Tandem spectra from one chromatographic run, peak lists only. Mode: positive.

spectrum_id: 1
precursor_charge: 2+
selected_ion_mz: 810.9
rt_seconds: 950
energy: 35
peakList:
  666.5: 139
  680.1: 648
  681.1: 140
  722.6: 189
  736.6: 1000
  737.6: 184
  788.2: 183
  1065.5: 88
  1164.6: 194
  1165.5: 118

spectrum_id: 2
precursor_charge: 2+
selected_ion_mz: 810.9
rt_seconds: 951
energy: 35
peakList:
  666.0: 200
  679.8: 535
  680.5: 529
  722.8: 307
  736.4: 1000
  737.1: 901
  788.1: 261
  793.2: 175
  1164.6: 319
  1221.6: 191

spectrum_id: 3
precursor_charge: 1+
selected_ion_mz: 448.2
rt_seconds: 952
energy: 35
peakList:
  256.2: 185
  259.2: 1000
  260.3: 143
  284.2: 516
  301.2: 510
  302.2: 190
  319.2: 329
  406.3: 448
  430.3: 388
  431.3: 166

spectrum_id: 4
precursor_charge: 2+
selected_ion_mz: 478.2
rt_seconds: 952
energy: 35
peakList:
  456.3: 27
  469.3: 1000
  469.9: 655
  471.0: 24

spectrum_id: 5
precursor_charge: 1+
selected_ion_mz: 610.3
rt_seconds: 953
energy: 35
peakList:
  195.2: 158
  365.2: 145
  368.1: 111
  397.3: 1000
  398.3: 244
  436.2: 121
  448.3: 971
  449.3: 182
  577.3: 234
  578.3: 82

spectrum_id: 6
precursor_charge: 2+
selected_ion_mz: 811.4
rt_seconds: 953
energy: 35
peakList:
  666.1: 158
  680.1: 615
  681.2: 111
  722.4: 90
  736.6: 1000
  737.6: 187
  788.2: 197
  1164.5: 187
  1165.5: 111
  1221.5: 113

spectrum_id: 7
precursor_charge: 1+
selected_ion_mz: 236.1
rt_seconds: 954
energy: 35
peakList:
  72.1: 32
  86.2: 47
  89.0: 36
  114.0: 45
  115.1: 40
  147.0: 126
  176.1: 51
  218.2: 1000
  219.2: 142

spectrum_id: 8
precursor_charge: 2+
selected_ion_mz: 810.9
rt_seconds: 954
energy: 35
peakList:
  666.1: 193
  680.0: 610
  681.1: 120
  722.6: 151
  736.6: 1000
  737.6: 173
  788.1: 188
  1164.6: 171
  1165.5: 117
  1221.6: 100

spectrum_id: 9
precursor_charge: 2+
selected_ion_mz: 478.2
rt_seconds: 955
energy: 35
peakList:
  456.5: 34
  469.5: 1000
  470.4: 96

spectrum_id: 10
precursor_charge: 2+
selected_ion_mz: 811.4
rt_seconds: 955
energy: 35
peakList:
  666.1: 173
  680.0: 576
  681.1: 104
  736.7: 1000
  737.5: 160
  788.2: 147
  1065.5: 94
  1164.6: 162
  1165.6: 155
  1221.6: 89

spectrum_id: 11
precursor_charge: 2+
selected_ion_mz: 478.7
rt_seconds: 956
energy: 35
peakList:
  456.4: 32
  469.5: 1000
  470.4: 151

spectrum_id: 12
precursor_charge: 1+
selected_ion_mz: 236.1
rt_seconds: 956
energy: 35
peakList:
  72.1: 35
  89.1: 36
  114.1: 50
  115.1: 34
  147.1: 117
  176.1: 52
  218.2: 1000
  219.2: 136

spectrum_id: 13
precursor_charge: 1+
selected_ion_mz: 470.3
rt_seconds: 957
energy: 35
peakList:
  147.2: 20
  218.2: 74
  235.2: 1000
  236.2: 89
  460.9: 31

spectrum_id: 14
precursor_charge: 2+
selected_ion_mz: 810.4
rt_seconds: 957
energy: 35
peakList:
  666.1: 190
  679.9: 362
  680.6: 360
  736.6: 1000
  737.6: 192
  788.6: 115
  793.4: 142
  1164.6: 198
  1165.5: 160
  1221.6: 116

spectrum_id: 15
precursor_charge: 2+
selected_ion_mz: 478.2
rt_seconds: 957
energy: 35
peakList:
  456.5: 31
  469.6: 1000
  470.4: 89

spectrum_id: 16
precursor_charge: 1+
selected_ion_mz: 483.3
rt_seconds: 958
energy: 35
peakList:
  147.1: 26
  218.2: 111
  235.2: 1000

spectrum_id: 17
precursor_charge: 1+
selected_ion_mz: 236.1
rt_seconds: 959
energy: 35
peakList:
  72.1: 25
  89.0: 40
  114.1: 51
  115.1: 35
  147.0: 110
  176.2: 45
  218.2: 1000
  219.2: 126

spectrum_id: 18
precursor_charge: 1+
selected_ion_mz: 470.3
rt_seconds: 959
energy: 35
peakList:
  218.2: 67
  235.2: 1000
  236.3: 61

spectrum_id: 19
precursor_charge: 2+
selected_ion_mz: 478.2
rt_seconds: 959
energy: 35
peakList:
  456.6: 39
  469.5: 1000
  470.4: 97

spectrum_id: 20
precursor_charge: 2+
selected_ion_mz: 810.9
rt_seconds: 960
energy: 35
peakList:
  666.2: 284
  680.1: 926
  681.1: 182
  722.7: 242
  736.4: 1000
  737.0: 958
  788.7: 250
  793.4: 184
  1164.6: 236
  1165.6: 182

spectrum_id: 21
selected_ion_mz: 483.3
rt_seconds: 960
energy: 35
peakList:
  147.1: 37
  218.2: 109
  235.3: 1000

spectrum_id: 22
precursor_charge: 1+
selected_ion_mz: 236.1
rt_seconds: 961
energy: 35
peakList:
  72.1: 31
  89.1: 40
  114.1: 56
  115.1: 39
  147.1: 119
  176.2: 54
  218.2: 1000
  219.3: 124

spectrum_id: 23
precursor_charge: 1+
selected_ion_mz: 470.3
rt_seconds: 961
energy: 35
peakList:
  218.2: 72
  235.2: 1000
  236.3: 66

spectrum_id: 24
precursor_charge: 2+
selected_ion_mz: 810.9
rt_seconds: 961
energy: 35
peakList:
  666.1: 189
  680.1: 729
  722.7: 183
  736.6: 1000
  737.6: 202
  788.6: 122
  1065.4: 97
  1164.5: 223
  1165.6: 128
  1221.6: 98

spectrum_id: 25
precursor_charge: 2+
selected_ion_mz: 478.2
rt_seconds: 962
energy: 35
peakList:
  456.4: 59
  469.5: 1000
  470.4: 105

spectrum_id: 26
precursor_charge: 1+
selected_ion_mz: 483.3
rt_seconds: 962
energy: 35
peakList:
  147.0: 26
  218.1: 135
  235.3: 1000
  475.6: 21
  476.4: 21

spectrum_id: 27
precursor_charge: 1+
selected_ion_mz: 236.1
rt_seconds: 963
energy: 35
peakList:
  72.1: 30
  86.1: 35
  89.2: 32
  114.1: 54
  115.1: 45
  147.1: 120
  176.2: 42
  218.1: 1000
  219.2: 142

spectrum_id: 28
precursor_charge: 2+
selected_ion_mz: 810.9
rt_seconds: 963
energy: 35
peakList:
  665.9: 104
  666.6: 151
  680.1: 559
  681.1: 127
  722.7: 156
  736.7: 1000
  737.5: 167
  788.5: 132
  1164.6: 181
  1165.6: 112

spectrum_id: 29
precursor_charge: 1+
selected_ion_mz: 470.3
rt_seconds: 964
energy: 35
peakList:
  218.2: 78
  235.2: 1000
  236.2: 110
  425.4: 30
  460.6: 92
  461.6: 71
  462.5: 44

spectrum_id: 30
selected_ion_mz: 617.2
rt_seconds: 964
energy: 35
peakList:
  309.2: 91
  311.1: 100
  337.2: 240
  355.0: 185
  408.2: 263
  409.2: 69
  425.2: 1000
  426.3: 227
  599.1: 179
  600.2: 133

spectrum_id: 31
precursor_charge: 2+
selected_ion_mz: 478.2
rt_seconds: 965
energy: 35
peakList:
  456.3: 30
  457.0: 21
  469.5: 1000
  470.4: 98

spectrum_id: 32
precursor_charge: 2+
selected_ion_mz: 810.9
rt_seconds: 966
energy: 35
peakList:
  666.1: 221
  680.1: 627
  722.5: 185
  736.6: 1000
  737.6: 186
  788.6: 112
  793.6: 86
  1164.6: 222
  1165.6: 95
  1221.6: 89

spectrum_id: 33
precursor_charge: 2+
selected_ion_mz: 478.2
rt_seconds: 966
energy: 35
peakList:
  456.3: 35
  457.1: 22
  469.5: 1000
  470.5: 117

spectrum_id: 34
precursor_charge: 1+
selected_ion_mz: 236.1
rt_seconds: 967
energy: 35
peakList:
  72.1: 33
  86.1: 203
  89.2: 39
  114.1: 53
  115.1: 36
  147.1: 117
  176.2: 50
  218.2: 1000
  219.2: 120

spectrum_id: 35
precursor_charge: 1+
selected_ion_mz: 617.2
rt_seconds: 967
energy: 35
peakList:
  309.2: 140
  311.2: 317
  312.3: 95
  337.2: 298
  355.3: 134
  408.1: 263
  425.2: 1000
  426.3: 238
  599.4: 261
  600.3: 298

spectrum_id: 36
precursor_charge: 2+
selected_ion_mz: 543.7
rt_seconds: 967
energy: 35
peakList:
  439.2: 202
  440.1: 77
  448.0: 206
  512.1: 180
  513.0: 101
  520.9: 80
  526.1: 1000
  527.0: 530
  534.8: 134
  535.4: 307

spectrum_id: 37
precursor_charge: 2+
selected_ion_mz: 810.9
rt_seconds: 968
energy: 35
peakList:
  665.8: 210
  666.6: 228
  680.1: 1000
  681.0: 208
  722.7: 272
  736.4: 950
  737.1: 795
  788.2: 347
  1164.6: 348
  1165.6: 203

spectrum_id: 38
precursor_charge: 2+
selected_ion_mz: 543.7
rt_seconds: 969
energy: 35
peakList:
  439.2: 182
  439.9: 87
  448.0: 190
  512.2: 177
  513.0: 82
  521.0: 103
  526.2: 1000
  527.0: 513
  535.2: 473
  535.8: 68

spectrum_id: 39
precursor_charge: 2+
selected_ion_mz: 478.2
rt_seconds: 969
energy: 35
peakList:
  456.5: 91
  469.3: 1000
  470.0: 723
  470.9: 27

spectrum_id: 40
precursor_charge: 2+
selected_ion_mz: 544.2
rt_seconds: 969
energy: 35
peakList:
  439.1: 169
  439.8: 128
  448.0: 214
  448.9: 90
  512.1: 156
  512.9: 91
  526.1: 987
  527.0: 503
  535.2: 1000
  535.9: 170

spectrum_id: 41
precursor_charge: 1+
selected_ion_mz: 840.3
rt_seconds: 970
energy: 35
peakList:
  630.3: 21
  794.4: 51
  804.3: 62
  805.3: 38
  820.4: 33
  822.3: 1000
  823.3: 289

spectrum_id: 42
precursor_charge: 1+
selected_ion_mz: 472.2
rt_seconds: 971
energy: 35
peakList:
  163.0: 149
  220.1: 1000
  221.2: 117
  236.1: 115
  293.3: 94
  310.3: 796
  311.4: 120
  454.5: 172
  455.4: 370
  461.9: 135

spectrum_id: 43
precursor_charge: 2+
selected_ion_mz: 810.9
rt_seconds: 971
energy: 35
peakList:
  666.1: 284
  679.8: 511
  680.5: 609
  722.7: 225
  736.5: 1000
  737.1: 757
  788.2: 268
  1164.6: 291
  1165.6: 194
  1221.6: 136

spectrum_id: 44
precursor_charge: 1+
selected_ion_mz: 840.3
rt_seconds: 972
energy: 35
peakList:
  794.3: 29
  804.3: 66
  805.3: 20
  822.3: 1000
  823.3: 302

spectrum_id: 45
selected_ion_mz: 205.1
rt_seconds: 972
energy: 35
peakList:
  188.1: 1000
  189.1: 97

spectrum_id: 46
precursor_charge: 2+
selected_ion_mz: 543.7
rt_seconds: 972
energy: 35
peakList:
  439.1: 322
  439.9: 206
  448.0: 242
  512.0: 154
  512.9: 159
  521.1: 142
  526.1: 1000
  527.0: 643
  534.8: 115
  535.4: 616

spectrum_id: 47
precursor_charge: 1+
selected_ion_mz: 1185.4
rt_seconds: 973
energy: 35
peakList:
  533.2: 180
  551.2: 641
  643.1: 135
  713.1: 766
  714.2: 160
  875.2: 200
  893.2: 150
  1005.2: 1000
  1006.2: 409
  1167.3: 338

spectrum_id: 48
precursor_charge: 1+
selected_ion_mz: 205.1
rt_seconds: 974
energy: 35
peakList:
  188.1: 1000
  189.2: 101

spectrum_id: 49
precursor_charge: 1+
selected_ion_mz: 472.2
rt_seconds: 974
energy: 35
peakList:
  163.1: 166
  220.2: 1000
  221.2: 135
  222.2: 236
  293.4: 124
  310.3: 730
  311.3: 145
  336.3: 135
  454.3: 127
  455.3: 375

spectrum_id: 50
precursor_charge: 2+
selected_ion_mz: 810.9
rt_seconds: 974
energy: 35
peakList:
  666.2: 184
  680.1: 640
  681.1: 117
  722.6: 155
  736.6: 1000
  737.6: 189
  788.2: 183
  1164.6: 183
  1165.6: 131
  1221.6: 90

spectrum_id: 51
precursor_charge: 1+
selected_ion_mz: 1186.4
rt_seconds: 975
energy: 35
peakList:
  533.2: 240
  551.2: 604
  713.2: 609
  714.2: 287
  875.2: 242
  893.2: 206
  1005.2: 1000
  1006.2: 398
  1167.3: 864
  1168.2: 231

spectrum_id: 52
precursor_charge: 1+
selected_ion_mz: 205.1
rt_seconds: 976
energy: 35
peakList:
  188.1: 1000
  189.2: 101

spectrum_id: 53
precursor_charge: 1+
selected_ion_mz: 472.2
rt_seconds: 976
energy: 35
peakList:
  163.0: 194
  220.1: 1000
  221.1: 141
  222.2: 396
  293.4: 177
  310.3: 791
  311.3: 139
  336.3: 191
  454.3: 155
  455.3: 399

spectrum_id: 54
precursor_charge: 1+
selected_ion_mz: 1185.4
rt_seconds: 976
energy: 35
peakList:
  533.3: 180
  551.2: 597
  552.3: 138
  713.2: 653
  714.3: 239
  875.2: 214
  893.2: 125
  1005.3: 1000
  1006.3: 387
  1167.2: 382

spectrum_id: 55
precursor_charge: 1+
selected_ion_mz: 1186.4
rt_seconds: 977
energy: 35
peakList:
  533.2: 201
  551.2: 559
  713.2: 714
  714.2: 244
  875.2: 289
  985.2: 183
  1005.2: 1000
  1006.2: 511
  1167.2: 929
  1168.3: 228

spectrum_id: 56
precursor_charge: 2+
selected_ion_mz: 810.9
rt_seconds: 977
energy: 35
peakList:
  666.1: 322
  680.1: 1000
  681.1: 226
  722.6: 269
  736.5: 979
  737.1: 692
  788.2: 229
  1164.5: 305
  1165.6: 176
  1221.7: 130

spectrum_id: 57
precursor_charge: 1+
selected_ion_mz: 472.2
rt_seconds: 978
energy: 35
peakList:
  163.1: 177
  220.1: 1000
  222.2: 938
  293.3: 280
  310.3: 997
  311.4: 143
  336.3: 285
  454.4: 177
  455.4: 447
  462.5: 133

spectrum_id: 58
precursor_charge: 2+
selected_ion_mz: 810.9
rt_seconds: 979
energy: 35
peakList:
  666.1: 147
  679.9: 338
  680.5: 283
  722.4: 108
  736.6: 1000
  737.6: 154
  788.1: 115
  793.2: 98
  1164.5: 181
  1165.5: 102

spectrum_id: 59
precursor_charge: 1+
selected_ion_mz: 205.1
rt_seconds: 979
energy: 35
peakList:
  188.1: 1000
  189.1: 97

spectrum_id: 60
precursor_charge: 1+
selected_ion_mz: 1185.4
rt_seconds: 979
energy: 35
peakList:
  533.2: 269
  551.3: 1000
  713.1: 885
  714.2: 225
  875.3: 271
  893.3: 248
  1004.7: 374
  1005.3: 893
  1006.3: 627
  1167.3: 654

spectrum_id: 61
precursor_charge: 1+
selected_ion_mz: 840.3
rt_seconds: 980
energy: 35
peakList:
  794.3: 29
  804.4: 67
  805.4: 53
  820.3: 30
  822.4: 1000
  823.4: 370

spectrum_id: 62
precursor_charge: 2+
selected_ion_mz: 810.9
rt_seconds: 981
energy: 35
peakList:
  666.1: 187
  679.9: 336
  680.6: 327
  722.7: 158
  736.6: 1000
  737.6: 211
  788.1: 155
  1164.6: 187
  1165.6: 107
  1221.6: 88

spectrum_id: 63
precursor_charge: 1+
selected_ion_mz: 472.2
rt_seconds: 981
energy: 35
peakList:
  163.1: 104
  220.2: 360
  222.2: 1000
  293.2: 241
  310.3: 525
  336.3: 316
  454.3: 114
  455.4: 332
  461.7: 247
  462.5: 175

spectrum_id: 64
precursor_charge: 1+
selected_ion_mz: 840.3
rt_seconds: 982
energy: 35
peakList:
  794.4: 38
  804.3: 71
  805.4: 37
  820.4: 25
  822.3: 1000
  823.4: 296

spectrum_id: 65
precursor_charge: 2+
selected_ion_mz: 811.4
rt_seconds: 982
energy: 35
peakList:
  666.1: 160
  679.9: 319
  680.6: 293
  722.6: 142
  736.6: 1000
  737.5: 213
  787.9: 91
  788.6: 89
  1164.6: 174
  1165.6: 109

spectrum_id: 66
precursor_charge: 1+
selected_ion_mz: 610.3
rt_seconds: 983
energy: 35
peakList:
  195.2: 201
  365.2: 152
  368.1: 123
  397.3: 1000
  398.3: 258
  436.1: 124
  448.3: 993
  449.3: 261
  577.3: 269
  578.4: 91

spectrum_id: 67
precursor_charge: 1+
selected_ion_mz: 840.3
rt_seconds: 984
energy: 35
peakList:
  794.4: 28
  804.3: 87
  805.4: 29
  820.3: 20
  822.3: 1000
  823.4: 348

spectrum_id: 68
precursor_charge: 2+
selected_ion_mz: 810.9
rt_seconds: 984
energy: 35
peakList:
  666.1: 168
  679.8: 303
  680.5: 362
  722.6: 177
  736.6: 1000
  737.6: 224
  787.9: 104
  788.6: 111
  1164.5: 188
  1221.6: 90

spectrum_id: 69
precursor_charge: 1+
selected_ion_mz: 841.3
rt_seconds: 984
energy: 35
peakList:
  794.4: 25
  804.3: 51
  805.4: 28
  822.3: 1000
  823.3: 401
  824.3: 133

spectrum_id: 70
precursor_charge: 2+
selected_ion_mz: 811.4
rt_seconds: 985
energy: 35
peakList:
  666.1: 182
  679.9: 365
  680.6: 353
  722.6: 181
  736.6: 1000
  737.6: 215
  787.9: 107
  788.5: 115
  793.7: 104
  1164.6: 165

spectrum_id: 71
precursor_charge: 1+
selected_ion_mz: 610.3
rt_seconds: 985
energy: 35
peakList:
  195.1: 166
  236.2: 91
  365.3: 136
  368.3: 108
  397.3: 943
  398.3: 234
  436.2: 143
  448.3: 1000
  449.3: 250
  577.3: 268

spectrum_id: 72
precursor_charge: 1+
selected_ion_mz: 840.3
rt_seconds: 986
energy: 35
peakList:
  794.3: 26
  804.4: 70
  805.4: 23
  822.4: 1000
  823.4: 349

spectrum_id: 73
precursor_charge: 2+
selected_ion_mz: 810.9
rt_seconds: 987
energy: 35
peakList:
  666.1: 184
  680.1: 563
  681.2: 85
  722.6: 162
  736.6: 1000
  737.6: 174
  788.1: 237
  1065.6: 102
  1164.6: 183
  1165.6: 140

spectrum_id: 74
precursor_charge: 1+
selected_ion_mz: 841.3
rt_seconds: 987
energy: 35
peakList:
  794.4: 33
  804.4: 53
  805.4: 29
  822.3: 1000
  823.4: 438
  824.4: 127

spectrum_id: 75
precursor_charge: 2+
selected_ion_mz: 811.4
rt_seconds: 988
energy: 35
peakList:
  666.0: 169
  680.1: 605
  681.1: 99
  722.5: 112
  736.6: 1000
  737.6: 250
  788.6: 105
  793.1: 102
  1164.6: 182
  1165.6: 104

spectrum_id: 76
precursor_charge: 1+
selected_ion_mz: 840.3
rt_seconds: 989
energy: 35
peakList:
  794.4: 30
  804.4: 58
  805.4: 28
  822.3: 1000
  823.4: 346

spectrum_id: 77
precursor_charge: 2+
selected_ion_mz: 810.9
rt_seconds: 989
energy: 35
peakList:
  666.2: 182
  680.1: 568
  681.1: 110
  722.7: 114
  736.7: 1000
  737.6: 200
  788.6: 106
  1065.7: 92
  1164.5: 189
  1165.6: 107

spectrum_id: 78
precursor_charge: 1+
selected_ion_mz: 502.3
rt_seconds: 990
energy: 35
peakList:
  371.2: 71
  403.2: 75
  452.3: 61
  453.3: 182
  454.3: 51
  470.3: 1000
  471.4: 236
  484.3: 128
  485.3: 304
  486.5: 72

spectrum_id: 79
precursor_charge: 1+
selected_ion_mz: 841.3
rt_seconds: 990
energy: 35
peakList:
  794.4: 24
  804.4: 47
  805.3: 32
  822.4: 1000
  823.4: 435
  824.5: 120

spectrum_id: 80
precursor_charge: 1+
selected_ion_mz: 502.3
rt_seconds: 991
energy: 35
peakList:
  371.3: 67
  403.4: 82
  452.3: 63
  453.3: 191
  454.3: 49
  470.4: 1000
  471.3: 261
  484.3: 111
  485.3: 283
  486.3: 73

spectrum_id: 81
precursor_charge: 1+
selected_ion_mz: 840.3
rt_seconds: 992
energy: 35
peakList:
  630.3: 21
  794.4: 27
  804.3: 50
  805.5: 43
  822.4: 1000
  823.4: 390

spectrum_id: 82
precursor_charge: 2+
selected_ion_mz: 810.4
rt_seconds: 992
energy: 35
peakList:
  666.6: 174
  680.1: 831
  681.1: 183
  722.5: 182
  723.1: 197
  736.4: 925
  737.1: 1000
  788.2: 249
  793.8: 166
  1164.6: 310

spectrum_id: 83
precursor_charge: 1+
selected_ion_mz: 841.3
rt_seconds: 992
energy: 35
peakList:
  794.4: 29
  804.4: 62
  805.4: 27
  822.4: 1000
  823.4: 442
  824.4: 117

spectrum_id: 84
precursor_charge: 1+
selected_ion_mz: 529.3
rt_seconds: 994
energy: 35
peakList:
  177.1: 61
  248.3: 81
  265.2: 1000

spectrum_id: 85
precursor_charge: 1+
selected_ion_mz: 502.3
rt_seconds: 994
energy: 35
peakList:
  371.3: 75
  403.3: 72
  452.3: 62
  453.3: 213
  454.4: 42
  470.3: 1000
  471.3: 251
  484.3: 108
  485.3: 272
  486.4: 82

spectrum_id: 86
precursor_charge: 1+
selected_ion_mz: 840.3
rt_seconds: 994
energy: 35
peakList:
  630.4: 21
  794.4: 24
  804.4: 60
  805.4: 33
  822.4: 1000
  823.4: 345

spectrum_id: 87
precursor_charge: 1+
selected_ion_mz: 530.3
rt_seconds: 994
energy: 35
peakList:
  177.2: 57
  248.2: 62
  265.2: 1000
  266.2: 47

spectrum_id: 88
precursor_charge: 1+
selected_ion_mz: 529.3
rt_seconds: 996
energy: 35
peakList:
  177.1: 68
  248.2: 74
  265.2: 1000

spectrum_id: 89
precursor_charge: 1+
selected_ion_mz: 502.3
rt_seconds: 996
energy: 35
peakList:
  371.2: 52
  403.2: 72
  413.3: 38
  452.3: 78
  453.3: 171
  470.3: 1000
  471.3: 232
  484.4: 166
  485.3: 282
  486.4: 79

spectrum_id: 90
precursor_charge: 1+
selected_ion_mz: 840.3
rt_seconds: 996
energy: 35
peakList:
  630.3: 24
  794.4: 31
  804.4: 55
  805.4: 33
  822.3: 1000
  823.4: 306

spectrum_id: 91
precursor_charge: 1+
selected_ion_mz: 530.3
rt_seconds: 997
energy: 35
peakList:
  177.2: 59
  248.2: 65
  265.2: 1000
  266.3: 95

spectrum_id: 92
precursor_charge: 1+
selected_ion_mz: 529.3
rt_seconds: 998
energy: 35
peakList:
  177.2: 68
  248.1: 74
  265.2: 1000

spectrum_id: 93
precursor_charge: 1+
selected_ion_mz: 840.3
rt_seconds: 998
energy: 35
peakList:
  794.4: 23
  804.3: 57
  805.4: 30
  822.3: 1000
  823.3: 302

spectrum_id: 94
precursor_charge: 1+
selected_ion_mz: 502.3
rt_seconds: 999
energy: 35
peakList:
  382.3: 167
  403.2: 74
  452.4: 94
  453.3: 192
  454.3: 68
  470.3: 1000
  471.3: 276
  484.3: 150
  485.3: 458
  486.4: 129

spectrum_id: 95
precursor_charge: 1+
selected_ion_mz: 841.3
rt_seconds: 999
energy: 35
peakList:
  794.4: 23
  804.4: 47
  805.4: 31
  822.3: 1000
  823.4: 418
  824.4: 99

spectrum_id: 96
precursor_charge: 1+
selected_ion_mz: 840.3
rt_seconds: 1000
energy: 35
peakList:
  794.3: 28
  804.4: 59
  805.4: 30
  822.4: 1000
  823.4: 277

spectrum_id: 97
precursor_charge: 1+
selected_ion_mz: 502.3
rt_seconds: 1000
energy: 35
peakList:
  382.2: 277
  383.2: 76
  413.2: 97
  452.3: 86
  453.3: 232
  470.3: 1000
  471.3: 271
  484.2: 197
  485.3: 545
  486.4: 171

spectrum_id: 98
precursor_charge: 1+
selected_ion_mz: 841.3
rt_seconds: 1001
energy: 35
peakList:
  794.4: 29
  804.3: 49
  805.4: 26
  822.3: 1000
  823.4: 426
  824.4: 101

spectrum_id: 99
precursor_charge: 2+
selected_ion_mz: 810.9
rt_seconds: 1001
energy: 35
peakList:
  666.1: 176
  679.8: 291
  680.5: 347
  722.7: 154
  736.7: 1000
  737.6: 293
  788.1: 194
  793.2: 98
  1164.6: 226
  1165.6: 119

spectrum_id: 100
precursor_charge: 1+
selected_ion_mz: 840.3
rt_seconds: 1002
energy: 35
peakList:
  794.3: 34
  804.4: 62
  805.4: 36
  822.3: 1000
  823.4: 307

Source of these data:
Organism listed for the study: Solanum melongena
Mass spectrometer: LTQ-FT (Thermo Fisher Scientific)
Run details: cultivar: Senryounigou; organism: Solanum melongena; tissue: peel of fruit
Study: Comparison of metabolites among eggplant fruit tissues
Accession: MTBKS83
